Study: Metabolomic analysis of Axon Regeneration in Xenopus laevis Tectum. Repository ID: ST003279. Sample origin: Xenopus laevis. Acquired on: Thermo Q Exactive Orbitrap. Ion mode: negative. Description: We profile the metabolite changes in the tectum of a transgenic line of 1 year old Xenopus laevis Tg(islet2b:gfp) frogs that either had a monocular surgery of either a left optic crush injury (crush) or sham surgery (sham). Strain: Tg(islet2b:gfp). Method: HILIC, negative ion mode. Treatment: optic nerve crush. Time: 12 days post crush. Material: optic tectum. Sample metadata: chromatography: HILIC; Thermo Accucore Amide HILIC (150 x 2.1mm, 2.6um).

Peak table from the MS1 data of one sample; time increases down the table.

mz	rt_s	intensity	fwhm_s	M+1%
146.9378	244	4.4e4	4	-
125.8982	244	3.8e4	4	13
172.0925	244	3.7e4	6	-
300.0972	244	3.6e4	4	-
178.8149	244	3.5e4	4	-
157.8704	244	3.3e4	4	-
172.0937	244	3.2e4	5	-
176.8168	244	3.1e4	4	-
134.0464	244	3.1e4	4	-
191.8547	244	2.8e4	4	-
159.8688	244	2.8e4	5	-
155.9698	244	2.7e4	4	-
180.9726	244	2.6e4	3	-
135.0750	244	2.6e4	4	-
172.0639	244	2.6e4	5	-
264.1359	244	2.5e4	5	-
540.3313	244	2.4e4	22	-
172.1099	244	2.3e4	6	-
259.0503	244	2.2e4	5	-
293.0897	244	2.0e4	5	-
126.8801	244	2.0e4	3	-
129.0548	244	2.0e4	4	-
185.8653	244	1.9e4	3	-
211.8057	244	1.6e4	6	-
238.8583	244	1.6e4	5	-
284.0814	244	1.6e4	5	-
293.1764	244	1.5e4	4	-
164.0041	244	1.5e4	4	-
138.0188	244	1.5e4	5	-
180.0523	244	1.5e4	6	-
110.9990	244	1.4e4	5	-
267.0739	244	1.4e4	5	-
220.8142	244	1.4e4	7	-
243.7554	244	1.4e4	4	-
287.1519	244	1.3e4	9	-
213.8026	244	1.3e4	4	-
141.8672	244	1.3e4	3	-
118.9298	244	1.3e4	8	-
145.9410	244	1.3e4	5	-
224.8269	244	1.2e4	4	-
227.7939	244	1.1e4	5	-
222.8298	244	1.1e4	5	-
157.9669	244	9.9e3	6	-
115.0027	244	9.7e3	3	-
145.0498	244	9.3e3	5	-
188.9327	244	9.1e3	7	-
157.8624	244	9.1e3	4	-
204.7913	244	8.3e3	3	-
206.7889	244	8.3e3	6	-
265.1481	244	8.0e3	17	-
309.9588	244	7.8e3	5	-
247.1284	244	7.8e3	3	-
150.0414	244	6.8e3	6	-
160.8371	244	6.7e3	3	-
195.0506	244	6.1e3	3	-
112.9720	244	5.9e3	8	-
501.2822	244	5.6e3	10	-
144.8941	244	5.4e3	6	-
184.0192	244	5.4e3	7	-
159.0656	244	5.3e3	7	-
161.0715	244	5.3e3	4	-
131.0350	244	4.8e3	7	-
248.9733	244	4.7e3	6	-
113.0166	244	4.7e3	6	-
257.9193	244	4.6e3	7	-
182.8963	245	2.4e4	4	-
239.7605	245	9.8e3	5	-
203.9468	245	5.6e3	12	-
339.2002	247	5.1e3	16	-
232.1092	250	1.1e5	4	-
68.9945	250	1.1e5	14	-
328.1285	250	1.0e5	4	-
165.0005	250	1.0e5	4	-
177.8443	250	9.8e4	4	-
172.8673	250	9.8e4	4	-
246.1250	250	9.3e4	4	-
148.0066	250	8.9e4	4	-
125.8982	250	8.7e4	4	-
260.1408	250	8.7e4	8	-
199.7988	250	8.5e4	12	-
187.8606	250	7.6e4	4	-
179.8416	250	7.4e4	4	-
203.8441	250	7.2e4	4	-
161.8492	250	7.2e4	3	-
163.8464	250	7.0e4	4	-
391.1896	250	6.9e4	4	-
209.0615	250	6.4e4	4	-
128.9586	250	6.0e4	4	-
135.9701	250	5.8e4	4	-
215.8684	250	5.8e4	4	-
134.0463	250	5.7e4	7	-
300.0970	250	5.6e4	12	-
386.0754	250	5.5e4	4	-
157.8718	250	5.4e4	4	-
314.1128	250	5.1e4	4	-
178.9767	250	5.1e4	8	-
144.9909	250	5.0e4	22	-
224.0773	250	4.9e4	4	-
293.0897	250	4.8e4	4	-
421.2273	250	4.8e4	5	24
165.8358	250	4.8e4	4	-
345.1840	250	4.7e4	4	-
126.8800	250	4.7e4	4	-
194.9883	250	4.6e4	4	-
336.0785	250	4.5e4	4	-
223.8495	250	4.3e4	4	-
181.8368	250	4.2e4	4	-
139.0011	250	4.2e4	4	-
179.8398	250	4.2e4	5	-
264.1360	250	4.1e4	4	-
182.9881	250	4.0e4	4	-
441.6820	250	3.8e4	4	-
221.8006	250	3.8e4	4	-
169.8735	250	3.7e4	4	-
118.0037	250	3.6e4	5	-
423.2079	250	3.5e4	4	-
305.9637	250	3.5e4	4	-
153.9915	250	3.4e4	4	-
566.3470	250	3.4e4	27	-
155.9698	250	3.3e4	6	-
128.9320	250	3.0e4	4	-
307.9609	250	2.9e4	4	-
92.9268	250	2.8e4	4	-
138.0188	250	2.8e4	4	-
594.3227	250	2.6e4	4	-
211.0586	250	2.4e4	13	-
168.9887	250	2.4e4	4	-
287.0784	250	2.3e4	8	-
241.7580	250	2.3e4	7	-
294.9823	250	2.2e4	8	-
309.1017	250	2.1e4	10	-
300.0317	250	1.8e4	3	-
556.3183	250	1.8e4	15	-
145.0498	250	1.6e4	4	-
164.8993	250	1.5e4	4	-
174.8643	250	1.4e4	3	-
293.1765	250	1.4e4	3	-
993.3982	250	1.4e4	6	-
325.1847	250	1.3e4	4	-
157.0594	250	1.2e4	10	-
225.8972	250	1.2e4	4	-
129.0183	250	1.1e4	3	-
138.0048	250	1.1e4	4	-
192.0510	250	1.0e4	4	-
131.9896	250	1.0e4	4	-
173.0844	251	9.4e4	5	-
232.1091	254	1.1e5	8	-
197.8153	254	1.1e5	12	-
231.9317	254	8.8e4	5	-
125.8721	254	8.0e4	7	-
246.1249	254	7.9e4	9	-
102.9557	254	7.1e4	9	-
328.1284	254	6.8e4	4	-
217.8600	254	6.3e4	9	-
197.7788	254	6.2e4	9	-
135.9701	254	6.2e4	4	-
297.8695	254	6.1e4	13	-
165.8434	254	5.9e4	12	-
174.9555	254	5.8e4	9	-
171.0073	254	5.7e4	10	-
182.8962	254	5.3e4	8	-
197.8174	254	5.2e4	10	-
126.9793	254	4.9e4	5	-
299.8664	254	4.8e4	10	-
386.0751	254	4.8e4	9	-
118.0000	254	4.5e4	9	-
128.9982	254	4.0e4	9	-
114.9888	254	3.8e4	4	-
166.8343	254	3.7e4	9	-
218.8171	254	3.5e4	10	-
220.8142	254	3.3e4	10	-
87.7085	254	2.7e4	9	-
170.0233	254	2.5e4	12	-
284.0810	254	2.5e4	4	-
112.9819	254	2.2e4	13	-
789.4204	254	2.2e4	10	-
140.9852	254	2.1e4	10	-
118.0136	254	1.9e4	7	-
258.9850	254	1.4e4	4	-
87.7128	255	2.1e4	8	-
180.9725	256	5.1e4	9	-
70.9449	256	4.5e4	12	-
94.9894	256	3.2e4	6	-
162.8347	257	6.7e4	7	-
195.8024	257	6.6e4	13	-
195.8046	257	6.0e4	6	-
789.4042	257	4.2e4	6	-
307.9611	257	4.0e4	6	-
195.8833	257	3.6e4	10	-
197.8812	257	3.5e4	7	-
87.7118	257	3.3e4	8	-
225.8970	257	2.8e4	5	-
418.0816	257	2.4e4	10	-
183.8341	257	2.2e4	12	-
530.3024	257	1.8e4	15	-
125.8982	259	1.2e5	5	-
172.8673	259	1.1e5	5	-
211.8307	259	1.0e5	9	-
148.0066	259	1.0e5	5	-
151.0255	259	9.6e4	4	-
186.0713	259	9.3e4	4	-
215.1382	259	9.1e4	4	-
228.9942	259	9.0e4	5	-
217.8654	259	8.9e4	12	-
258.8193	259	8.7e4	4	-
189.9311	259	8.5e4	9	-
209.0615	259	8.4e4	9	-
253.8271	259	8.0e4	9	-
134.0464	259	8.0e4	4	-
89.0232	259	7.4e4	5	-
231.9317	259	7.3e4	7	-
146.9378	259	7.3e4	4	-
568.2687	259	7.1e4	9	-
178.0394	259	7.0e4	5	-
88.0028	259	7.0e4	5	-
252.1090	259	6.9e4	7	-
261.8138	259	6.7e4	6	-
169.8734	259	6.7e4	9	-
189.8577	259	6.6e4	10	-
221.8006	259	6.5e4	4	-
114.0164	259	6.3e4	4	-
497.7269	259	5.8e4	4	-
135.0749	259	5.7e4	8	-
126.9349	259	5.4e4	4	-
499.7238	259	5.2e4	8	-
224.0773	259	4.9e4	9	-
182.0221	259	4.9e4	6	-
144.9909	259	4.9e4	12	-
135.9701	259	4.6e4	7	-
171.8704	259	4.5e4	8	-
199.7962	259	4.4e4	8	-
204.9438	259	4.1e4	13	-
75.0075	259	4.1e4	8	-
84.0079	259	3.7e4	7	-
121.0034	259	3.5e4	13	-
87.7098	259	3.5e4	9	-
181.8994	259	3.4e4	8	-
129.0547	259	3.3e4	8	-
206.0125	259	3.2e4	8	-
112.9866	259	2.7e4	6	-
117.0183	259	2.4e4	9	-
87.7135	259	2.3e4	20	-
145.9409	259	2.0e4	6	-
162.8354	267	3.1e4	6	-
178.0393	267	2.9e4	15	-
87.7172	267	1.9e4	4	-
82.9778	267	1.4e4	9	-
197.8024	269	9.7e4	4	-
173.0845	269	8.0e4	6	-
199.7995	269	4.3e4	7	-
197.8141	269	4.3e4	6	-
172.0830	269	3.5e4	14	-
140.9851	269	2.8e4	10	-
789.4271	269	1.7e4	17	-
197.7782	269	1.6e4	13	-
181.0361	269	8.1e3	6	-
164.1016	270	1.7e4	14	-
105.0173	271	1.6e4	17	-
125.8715	272	1.4e4	9	-
87.7153	273	2.5e4	14	-
311.1690	273	9.1e3	9	-
203.8441	274	1.2e5	4	-
163.8462	274	8.7e4	4	-
161.8491	274	8.1e4	6	-
177.8442	274	7.5e4	6	-
179.8414	274	7.3e4	6	-
265.8512	274	6.5e4	5	-
128.9586	274	5.8e4	7	-
157.8622	274	5.8e4	5	-
172.0912	274	5.8e4	12	-
107.9927	274	5.5e4	6	-
260.1407	274	4.9e4	6	-
215.8683	274	4.9e4	7	-
246.1249	274	4.8e4	7	-
211.8306	274	4.4e4	7	-
102.9557	274	4.4e4	6	-
169.8733	274	4.4e4	10	-
126.9794	274	4.1e4	3	-
267.8483	274	3.6e4	5	-
217.8654	274	3.6e4	10	-
179.8398	274	3.3e4	7	-
208.8369	274	3.3e4	6	-
209.0614	274	2.9e4	9	-
94.9893	274	2.8e4	10	-
217.8598	274	2.6e4	7	-
87.7133	274	2.4e4	6	-
300.0969	274	2.4e4	14	-
219.0904	274	2.1e4	12	-
183.8340	274	2.0e4	6	-
87.7140	274	2.0e4	8	-
225.8971	274	2.0e4	16	-
159.8593	274	1.7e4	9	-
135.9701	274	1.7e4	7	-
121.0132	274	1.6e4	8	-
165.8433	274	1.6e4	6	-
108.9008	274	1.4e4	7	-
105.9593	274	1.1e4	7	-
181.8386	274	1.1e4	7	-
125.8993	275	7.2e4	7	-
84.9499	275	6.8e4	6	-
232.1091	275	5.3e4	5	-
92.9268	275	4.1e4	12	-
569.2718	275	2.0e4	21	-
87.7166	275	1.9e4	21	-
188.9327	275	1.9e4	8	-
992.4747	275	1.6e4	9	-
418.0813	275	1.4e4	18	-
87.7175	275	1.2e4	17	-
314.1126	275	1.1e4	12	-
87.7160	275	9.6e3	13	-
173.0844	276	1.1e5	6	-
186.0711	276	6.2e4	13	-
89.0232	276	6.0e4	6	-
114.0163	276	5.9e4	8	-
135.0749	276	5.4e4	6	-
125.8981	276	4.3e4	7	-
156.0559	276	4.2e4	8	-
75.0075	276	3.8e4	10	-
129.0547	276	3.6e4	8	-
204.9437	276	3.4e4	7	-
151.0253	276	2.4e4	16	-
145.0497	276	2.4e4	23	-
201.1223	276	2.1e4	9	-
117.0182	276	2.1e4	13	-
210.0711	276	2.0e4	15	-
87.0075	276	1.7e4	12	-
116.0029	276	1.2e4	12	-
203.9468	276	1.1e4	9	-
116.9274	277	1.0e4	12	-
789.4549	279	1.0e4	5	-
344.9793	280	1.1e4	12	-
195.8055	282	9.9e4	21	-
84.0079	282	7.4e4	5	-
88.0027	282	7.1e4	9	-
89.0233	282	6.6e4	4	-
135.0748	282	5.3e4	5	-
114.0163	282	5.2e4	15	-
75.0075	282	5.1e4	6	-
138.8591	282	4.6e4	3	-
228.9940	282	3.8e4	15	-
87.7208	282	3.7e4	7	-
789.4873	282	3.1e4	6	-
192.9284	282	2.2e4	18	-
131.0344	282	1.7e4	14	-
164.8385	282	1.6e4	8	-
182.9880	282	1.5e4	17	-
325.1846	282	1.3e4	6	-
166.9236	282	9.0e3	14	-
108.9008	283	1.7e4	4	-
87.7227	283	1.6e4	5	-
87.7190	285	2.8e4	6	-
208.9342	285	1.4e4	17	-
180.8990	287	1.1e5	8	-
155.8733	288	3.7e4	8	-
220.8140	288	1.4e4	8	-
128.9586	290	1.1e5	4	-
443.6788	290	1.1e5	4	-
169.8733	290	1.1e5	6	-
413.6502	290	1.1e5	5	-
217.8654	290	1.1e5	6	-
267.8482	290	1.0e5	4	-
156.0559	290	1.0e5	4	-
68.9944	290	9.7e4	4	-
187.8605	290	9.5e4	6	-
165.0004	290	9.3e4	5	-
260.1407	290	9.2e4	4	-
411.6534	290	9.2e4	6	-
155.8733	290	8.7e4	5	-
180.9725	290	8.5e4	7	-
126.8799	290	8.4e4	4	-
503.7178	290	8.3e4	8	-
181.8368	290	8.2e4	5	-
148.0065	290	8.1e4	5	-
107.9927	290	7.8e4	5	-
189.8575	290	7.7e4	6	-
469.7128	290	7.6e4	5	-
467.7156	290	7.5e4	5	-
164.9266	290	7.3e4	5	-
209.0614	290	7.3e4	4	-
437.6875	290	7.3e4	5	-
179.9022	290	7.2e4	14	-
171.8703	290	7.2e4	6	-
146.9377	290	7.0e4	5	-
162.9816	290	7.0e4	5	-
182.8961	290	6.9e4	5	-
125.8720	290	6.9e4	7	-
94.9239	290	6.6e4	7	-
256.8219	290	6.5e4	7	-
127.8963	290	6.4e4	5	-
415.6474	290	6.2e4	5	-
179.8397	290	6.2e4	4	-
409.6565	290	5.9e4	9	-
246.1248	290	5.8e4	6	-
253.8269	290	5.8e4	7	-
128.8771	290	5.5e4	4	-
258.8192	290	5.5e4	6	-
300.0969	290	5.1e4	6	-
224.0772	290	5.1e4	4	-
238.0931	290	5.1e4	7	-
305.9636	290	4.9e4	8	-
